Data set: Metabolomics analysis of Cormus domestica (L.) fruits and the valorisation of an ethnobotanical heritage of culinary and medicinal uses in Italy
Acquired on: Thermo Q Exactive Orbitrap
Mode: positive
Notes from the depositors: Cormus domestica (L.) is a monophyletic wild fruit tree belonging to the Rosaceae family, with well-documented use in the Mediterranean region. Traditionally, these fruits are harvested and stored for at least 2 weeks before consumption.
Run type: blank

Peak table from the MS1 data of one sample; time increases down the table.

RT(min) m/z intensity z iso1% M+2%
7.18 159.1166 4.1e5 - - -
7.18 178.1587 3.9e5 - - -
7.20 315.1776 5.0e5 - - -
7.20 139.0388 2.6e5 - - -
7.21 123.0802 1.9e6 - - -
7.21 239.1640 1.4e6 1 15 -
7.21 302.2323 4.7e5 - - -
7.21 221.1534 5.9e5 - - -
7.21 249.1094 2.9e5 - - -
7.22 130.9649 5.9e5 - - -
7.22 277.1408 1.3e6 - - -
7.23 185.1173 5.7e5 - - -
7.23 220.1541 5.1e5 - - -
7.23 247.0912 4.9e5 - - -
7.23 300.2167 4.0e5 - - -
7.24 130.9649 5.9e5 - - -
7.26 235.1690 7.3e5 - - -
7.26 257.1509 4.1e5 - - -
7.26 283.1514 2.5e5 - - -
7.27 141.1272 3.5e5 - - -
7.28 209.1506 1.2e6 - - -
7.28 151.1479 5.6e5 - - -
7.28 169.1585 3.4e5 - - -
7.29 166.1197 3.0e5 - - -
7.30 144.1381 1.6e6 - - -
7.30 179.1035 3.2e5 - - -
7.31 186.1486 3.7e5 - - -
7.31 190.1259 2.5e5 - - -
7.31 187.1326 2.0e6 1 11 -
7.31 257.1146 2.8e5 - - -
7.32 159.9691 2.6e5 - - -
7.34 215.1639 4.9e5 - - -
7.34 133.1010 4.9e5 - - -
7.34 230.1748 3.3e5 - - -
7.34 300.2167 2.5e5 - - -
7.35 212.1642 2.8e5 - - -
7.36 130.9650 5.6e5 - - -
7.36 207.1350 3.1e5 - - -
7.36 200.1643 3.1e5 - - -
7.37 255.1564 8.3e5 - - -
7.37 214.2162 5.9e5 - - -
7.38 307.1513 4.2e5 - - -
7.40 94.0650 2.7e5 - - -
7.42 130.9650 5.3e5 - - -
7.42 149.0179 2.6e5 - - -
7.42 389.2505 1.5e6 1 18 -
7.42 367.2687 4.1e5 - - -
7.43 192.1743 3.8e5 - - -
7.43 226.1127 2.8e5 - - -
7.43 313.1618 2.5e5 - - -
7.43 203.1275 1.2e6 - - -
7.43 384.2952 2.9e5 - - -
7.44 208.1905 3.7e5 - - -
7.44 173.1534 5.7e5 - - -
7.44 275.1164 4.1e5 - - -
7.44 263.1252 3.0e5 - - -
7.45 236.2217 1.9e6 1 10 -
7.45 115.1116 9.5e5 - - -
7.45 229.1197 4.0e5 - - -
7.45 97.0395 2.5e5 - - -
7.45 179.1037 2.1e6 - - -
7.45 177.9805 1.5e6 - - -
7.45 192.1380 1.5e6 - - -
7.45 214.1199 4.6e5 - - -
7.45 323.1827 4.2e5 - - -
7.46 280.2633 1.5e6 - - -
7.46 139.1115 1.5e6 - - -
7.46 157.1221 1.1e6 - - -
7.46 338.3413 8.4e5 - - -
7.46 268.2632 6.1e5 - - -
7.46 261.1095 5.7e5 - - -
7.46 255.2507 4.6e5 - - -
7.46 153.0546 3.0e5 - - -
7.46 319.0785 2.9e5 - - -
7.46 209.1530 2.8e5 - - -
7.46 246.1697 5.6e5 - - -
7.47 229.1431 6.3e5 - - -
7.47 205.1585 2.6e5 - - -
7.48 245.1508 3.7e5 - - -
7.49 295.1514 9.7e5 - - -
7.49 245.0781 7.9e5 - - -
7.49 293.1357 5.5e5 - - -
7.49 256.1597 2.5e5 - - -
7.49 238.1773 3.4e5 - - -
7.50 216.1955 2.6e5 - - -
7.50 255.1563 1.8e6 - - -
7.50 141.9584 1.4e6 - - -
7.50 259.1538 4.2e5 - - -
7.51 281.1356 1.1e6 - - -
7.51 269.1356 6.2e5 - - -
7.51 199.1690 1.0e6 - - -
7.51 221.1505 9.4e5 - - -
7.51 105.9628 4.8e5 - - -
7.53 307.1876 2.7e5 - - -
7.55 241.1406 2.2e6 1 13 -
7.56 199.1300 1.6e6 - - -
7.57 191.1036 3.2e5 - - -
7.57 163.0387 1.2e6 - - -
7.57 263.1615 1.1e6 - - -
7.57 181.0493 1.0e6 - - -
7.57 241.1769 7.2e5 - - -
7.57 211.1300 5.0e5 - - -
7.57 373.2191 4.1e5 - - -
7.57 207.1351 2.8e5 - - -
7.57 147.0439 2.8e5 - - -
7.57 261.0522 2.6e5 - - -
7.58 268.1540 6.2e5 - - -
7.59 141.9584 1.4e6 - - -
7.59 265.1407 1.2e6 - - -
7.59 225.1484 6.1e5 - - -
7.59 263.0676 3.5e5 - - -
7.59 200.2369 2.7e5 - - -
7.60 209.0595 2.5e5 - - -
7.60 173.1646 1.5e6 - - -
7.61 195.1464 2.8e5 - - -
7.62 197.1141 4.8e5 - - -
7.62 194.1510 2.6e5 - - -
7.62 172.1693 1.4e6 - - -
7.63 289.1771 3.9e5 - - -
7.63 395.1671 2.2e6 1 24 -
7.63 130.9650 5.4e5 - - -
7.63 149.0181 2.5e5 - - -
7.65 275.1614 5.4e5 - - -
7.65 245.1507 2.6e5 - - -
7.65 245.1745 3.3e5 - - -
7.66 309.1305 2.8e5 - - -
7.67 141.9583 1.3e6 - - -
7.67 149.0181 2.7e5 - - -
7.68 257.1719 4.0e5 - - -
7.70 151.1480 3.3e5 - - -
7.71 177.9805 1.4e6 - - -
7.71 237.1456 1.1e6 - - -
7.72 313.1619 5.3e5 - - -
7.72 331.1512 3.2e5 - - -
7.72 203.2116 2.8e5 - - -
7.74 233.1509 1.5e6 1 10 -
7.74 141.9584 1.3e6 - - -
7.74 263.1615 9.4e5 - - -
7.74 193.1585 6.0e5 - - -
7.74 267.1563 5.3e5 - - -
7.75 182.0233 6.3e5 - - -
7.76 153.9482 1.3e6 - - -
7.76 186.2214 1.1e6 - - -
7.76 219.1350 3.7e5 - - -
7.76 130.9649 5.3e5 - - -
7.76 315.1564 4.6e5 - - -
7.77 247.1301 6.4e5 - - -
7.77 195.1741 3.8e5 - - -
7.77 310.2008 3.5e5 - - -
7.77 241.1406 1.8e6 1 12 15
7.77 205.1584 7.0e5 - - -
7.77 177.1635 5.3e5 - - -
7.77 237.1846 5.1e5 - - -
7.77 225.1479 4.3e5 - - -
7.78 193.1192 3.8e5 - - -
7.79 223.1690 1.9e6 1 16 -
7.79 192.9756 2.7e5 - - -
7.80 245.1508 8.9e5 - - -
7.80 325.1618 2.6e5 - - -
7.81 255.1951 5.0e5 - - -
7.81 147.0439 2.7e5 - - -
7.81 277.1771 9.0e5 - - -
7.81 539.2092 6.1e5 - - -
7.82 207.1352 3.1e5 - - -
7.83 207.1741 4.6e5 - - -
7.83 247.1666 3.6e5 - - -
7.83 252.1567 3.1e5 - - -
7.83 255.1588 1.4e6 - - -
7.83 197.1646 6.0e5 - - -
7.84 277.1408 1.8e6 1 15 -
7.84 141.9584 1.2e6 - - -
7.84 130.9650 4.7e5 - - -
7.84 272.1853 5.0e5 - - -
7.85 256.0457 1.8e6 1 12 -
7.85 172.2057 7.3e5 - - -
7.85 273.1095 5.4e5 - - -
7.85 268.1540 3.9e5 - - -
7.85 329.0781 3.6e5 - - -
7.85 301.1042 3.4e5 - - -
7.85 307.0961 3.4e5 - - -
7.85 279.1928 3.1e5 - - -
7.86 172.1693 6.1e5 - - -
7.86 229.0679 2.6e5 - - -
7.86 291.1564 4.1e5 - - -
7.86 283.1514 2.9e5 - - -
7.87 183.1378 5.3e5 - - -
7.88 231.1588 4.5e5 - - -
7.88 307.1513 2.7e5 - - -
7.90 130.9649 5.5e5 - - -
7.90 149.0181 2.8e5 - - -
7.90 141.9584 1.5e6 - - -
7.90 289.1771 5.4e5 - - -
7.91 321.1669 2.6e5 - - -
7.91 307.1876 2.6e5 - - -
7.91 226.1798 1.7e6 1 12 -
7.91 258.2062 2.6e5 - - -
7.92 187.1802 9.6e5 - - -
7.92 298.1259 4.2e5 - - -
7.93 209.1619 3.0e5 - - -
7.93 319.0784 2.9e5 - - -
7.93 327.2525 2.6e5 - - -
7.94 249.1846 1.4e6 1 18 -
7.94 271.1665 1.0e6 - - -
7.94 299.2120 3.1e5 - - -
7.95 149.0180 2.8e5 - - -
7.96 240.0508 1.6e6 1 12 -
7.96 183.9883 5.7e5 - - -
7.97 229.1795 4.9e5 - - -
7.97 269.1721 4.6e5 - - -
7.97 243.1952 3.8e5 - - -
7.97 149.0180 2.9e5 - - -
7.98 266.1514 1.1e6 - - -
7.98 298.1777 5.8e5 - - -
7.98 352.1821 3.4e5 - - -
7.98 165.1272 1.9e6 1 12 -
7.98 187.1091 6.3e5 - - -
7.98 268.1881 3.1e5 - - -
7.98 273.1458 2.9e5 - - -
7.99 141.9584 1.4e6 - - -
7.99 247.1301 9.4e5 - - -
7.99 338.1664 6.7e5 - - -
7.99 315.1776 4.9e5 - - -
7.99 167.0493 3.2e5 - - -
7.99 305.1720 2.8e5 - - -
7.99 249.1458 8.0e5 - - -
7.99 233.1510 3.9e5 - - -
7.99 425.3104 3.0e5 - - -
7.99 207.1352 3.0e5 - - -
8.00 447.2923 1.1e6 1 27 -
8.01 228.2319 1.3e6 1 18 -
8.01 442.3370 3.6e5 - - -
8.02 289.1772 2.8e5 - - -
8.02 255.1953 2.7e5 - - -
8.03 295.1878 4.8e5 - - -
8.03 225.1958 4.8e5 - - -
8.04 264.0783 2.6e5 - - -
8.04 149.0182 3.0e5 - - -
8.05 198.1850 1.0e6 - - -
8.05 220.1668 3.6e5 - - -
8.06 141.9584 1.4e6 - - -
8.06 225.1456 6.3e5 - - -
8.06 210.1849 3.9e5 - - -
8.07 130.9650 5.3e5 - - -
8.07 177.1635 3.1e5 - - -
8.07 223.1691 1.5e6 1 15 -
8.08 234.1697 5.2e5 - - -
8.09 247.1666 1.8e6 1 14 -
8.09 225.1846 6.9e5 - - -
8.09 207.1741 9.2e5 - - -
8.09 193.1585 2.6e5 - - -
8.10 261.1458 2.1e6 1 14 -
8.10 239.1639 1.2e6 - - -
8.10 149.0178 2.7e5 - - -
8.10 245.1509 2.1e6 1 15 -
8.10 271.1665 3.3e5 - - -
8.11 308.1852 9.2e5 - - -
8.11 205.1585 7.6e5 - - -
8.11 221.1535 7.5e5 - - -
8.11 183.0802 7.1e5 - - -
8.11 347.0296 3.5e5 - - -
8.11 214.1798 2.9e5 - - -
8.12 325.1618 4.8e5 - - -
8.13 317.1356 3.1e5 - - -
8.14 291.1564 2.0e6 1 15 -
8.14 269.1745 1.4e6 - - -
8.14 251.1636 7.0e5 - - -
8.14 184.1694 2.8e5 - - -
8.15 151.9495 1.8e6 - - -
8.15 130.9650 5.2e5 - - -
8.15 149.0181 2.8e5 - - -
8.16 235.1300 6.0e5 - - -
8.16 195.1381 4.5e5 - - -
8.16 206.1901 2.5e5 - - -
8.17 397.1828 3.6e5 - - -
8.17 183.1741 2.5e5 - - -
8.17 308.1853 2.0e6 1 19 -
8.17 330.1672 1.7e6 1 20 -
8.17 149.0959 3.3e5 - - -
8.17 204.1416 2.6e5 - - -
8.18 177.1270 2.9e5 - - -
8.18 346.1412 2.7e5 - - -
8.19 110.0085 2.9e5 - - -
8.19 139.0543 1.2e6 - - -
8.19 254.1828 3.0e5 - - -
8.19 149.0182 2.9e5 - - -
8.19 139.9878 2.8e5 - - -
8.20 259.1902 3.3e5 - - -
8.20 253.1407 9.2e5 - - -
8.21 177.9805 1.6e6 - - -
8.21 141.9584 1.5e6 - - -
8.21 263.0559 5.8e5 - - -
8.21 130.9649 5.4e5 - - -
8.21 190.9791 5.0e5 - - -
8.21 283.1514 3.2e5 - - -
8.21 319.1875 2.8e5 - - -
8.21 249.2057 1.6e6 1 17 -
8.21 159.0157 2.8e5 - - -
8.22 193.1194 8.1e5 - - -
8.22 130.9649 5.0e5 - - -
8.23 348.9897 1.6e6 - - -
8.23 141.9583 1.5e6 - - -
8.23 327.0078 1.3e6 - - -
8.23 213.1846 5.3e5 - - -
8.23 331.0018 3.9e5 - - -
8.23 350.9867 1.4e6 - - -
8.23 329.0048 1.3e6 - - -
8.23 352.9836 4.1e5 - - -
8.24 171.1377 1.2e6 - - -
8.24 233.1744 8.3e5 - - -
8.24 182.9855 2.6e5 - - -
8.24 176.0225 2.6e5 - - -
8.26 423.1983 3.1e5 - - -
8.26 293.1357 3.0e5 - - -
8.26 277.1431 8.9e5 - - -
8.26 215.1639 8.8e5 - - -
8.27 333.1092 3.2e5 - - -
8.28 194.1512 9.9e5 - - -
8.28 149.0180 3.0e5 - - -
8.28 291.1563 1.1e6 1 16 -
8.28 276.2295 2.6e5 - - -
8.29 249.1093 3.3e5 - - -
8.30 163.0387 1.6e6 - - -
8.32 235.1691 9.7e5 - - -
8.32 149.0182 3.4e5 - - -
8.32 193.1585 2.9e5 - - -
8.33 270.2061 4.5e5 - - -
8.33 223.0633 3.2e5 - - -
8.33 263.1251 1.6e6 1 11 -
8.33 181.1221 7.1e5 - - -
8.33 207.1349 5.1e5 - - -
8.33 315.1200 4.0e5 - - -
8.33 211.1302 2.9e5 - - -
8.34 209.1536 5.1e5 - - -
8.34 305.1487 3.1e5 - - -
8.34 116.9901 2.7e5 - - -
8.35 250.1183 7.9e5 - - -
8.35 292.0434 3.0e5 - - -
8.36 293.1509 4.5e5 - - -
8.36 309.1670 3.8e5 - - -
8.37 311.1840 3.8e5 - - -
8.37 271.1689 2.8e5 - - -
8.37 333.1669 2.6e5 - - -
8.38 219.1380 3.0e5 - - -
8.39 141.9584 1.6e6 - - -
8.39 187.1326 1.4e6 - - -
8.39 191.1791 7.3e5 - - -
8.39 265.1562 4.9e5 - - -
8.39 151.1479 3.7e5 - - -
8.39 258.2426 2.8e5 - - -
8.39 209.1897 2.7e5 - - -
8.40 201.1482 1.5e6 1 13 -
8.40 244.2269 1.3e6 - - -
8.40 272.2581 8.9e5 - - -
8.40 137.0959 6.7e5 - - -
8.40 137.1323 5.7e5 - - -
8.40 116.9899 2.9e5 - - -
8.40 271.1303 3.5e5 - - -
8.41 186.1487 4.3e5 - - -
8.43 130.9650 5.2e5 - - -
8.43 149.0180 3.2e5 - - -
8.43 245.1745 5.1e5 - - -
8.44 141.9584 1.6e6 - - -
8.44 170.0962 9.4e5 - - -
8.44 152.9505 3.3e5 - - -
8.44 149.1323 3.7e5 - - -
8.44 244.1905 3.0e5 - - -
8.45 209.1535 1.2e6 - - -
8.45 153.1272 1.0e6 - - -
8.45 257.1509 3.6e5 - - -
8.45 96.0442 3.1e5 - - -
8.45 310.1986 3.9e5 - - -
8.45 305.1720 2.9e5 - - -
8.45 177.1270 2.7e5 - - -
8.45 116.9899 2.6e5 - - -
8.46 343.2088 1.3e6 1 18 -
8.47 249.1094 1.4e6 - - -
8.47 276.0485 3.8e5 - - -
8.47 505.3341 3.3e5 - - -
8.47 339.1774 3.0e5 - - -
8.48 243.1953 3.3e5 - - -
8.48 257.1144 3.1e5 - - -
8.48 204.1416 2.6e5 - - -
8.49 251.2000 3.0e5 - - -
8.50 141.9584 1.7e6 - - -
8.50 277.1793 1.1e6 1 17 -
8.50 295.1882 3.3e5 - - -
8.50 223.1683 3.1e5 - - -
8.50 273.1822 3.0e5 - - -
8.50 107.9597 2.9e5 - - -
8.50 165.0546 2.9e5 - - -
8.50 164.9466 5.3e5 - - -
8.50 275.1226 3.9e5 - - -
8.50 279.0996 3.3e5 - - -
8.51 231.1588 8.5e5 - - -
8.51 197.1534 6.3e5 - - -
8.51 219.1350 3.4e5 - - -
8.52 226.1799 2.9e5 - - -
8.52 269.1721 6.5e5 - - -
8.52 248.1619 2.6e5 - - -
8.53 130.9649 4.8e5 - - -
